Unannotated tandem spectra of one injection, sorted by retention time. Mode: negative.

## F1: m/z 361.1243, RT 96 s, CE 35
strong (>30%): 61.988
medium (5-30%): 68.995 112.985 124.144 197.201

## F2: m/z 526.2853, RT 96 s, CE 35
strong (>30%): 81.924 117.907 150.118 240.135 415.870 526.289

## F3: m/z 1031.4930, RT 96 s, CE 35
strong (>30%): 109.033 130.136 146.949 159.048 162.957 165.797 230.171 503.119 507.367 534.548 600.973 621.325 629.064 801.359 980.951 985.490

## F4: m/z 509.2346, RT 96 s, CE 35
strong (>30%): 107.981 111.097 509.236

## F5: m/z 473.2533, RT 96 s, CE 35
strong (>30%): 68.995 112.985
weak (<5%): 105.854 105.916 164.985 189.803 240.298 251.292 255.079 300.995

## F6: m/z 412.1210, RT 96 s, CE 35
strong (>30%): 68.995 112.985 168.989 368.975
medium (5-30%): 113.988 218.985
weak (<5%): 80.939 194.165 257.761 351.257 351.387

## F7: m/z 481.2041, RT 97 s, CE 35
strong (>30%): 104.991 112.985 132.921 147.081 147.130 149.024 300.153 321.017

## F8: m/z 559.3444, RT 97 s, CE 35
strong (>30%): 112.985
medium (5-30%): 524.245
weak (<5%): 74.995 113.988 168.890 234.271 241.925 338.147 348.697 421.943

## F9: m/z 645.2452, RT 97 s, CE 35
strong (>30%): 268.982
medium (5-30%): 177.800 312.971 402.696 426.999 547.587 609.297

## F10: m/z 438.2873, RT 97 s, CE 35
strong (>30%): 104.955 112.985 114.948 136.105 137.088 264.735 313.022

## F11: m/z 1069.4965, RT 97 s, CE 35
strong (>30%): 153.114 165.829 390.453 944.721 1069.511

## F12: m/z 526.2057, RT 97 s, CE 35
strong (>30%): 240.134 460.218 490.229
medium (5-30%): 95.024 101.859 108.933 112.985 125.035 201.066 202.068 204.779 220.088 297.155 326.369 472.215 480.225 492.372 526.207

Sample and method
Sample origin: Homo sapiens
Acquired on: Obitrap ID-X Tribrid
Sample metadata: decomposition stage: Fresh; time: 2-10 days (fresh, pre-placement); material: tibial bone; method: HILIC, negative ESI, metabolomics; clinical group: deceased body donor
Study: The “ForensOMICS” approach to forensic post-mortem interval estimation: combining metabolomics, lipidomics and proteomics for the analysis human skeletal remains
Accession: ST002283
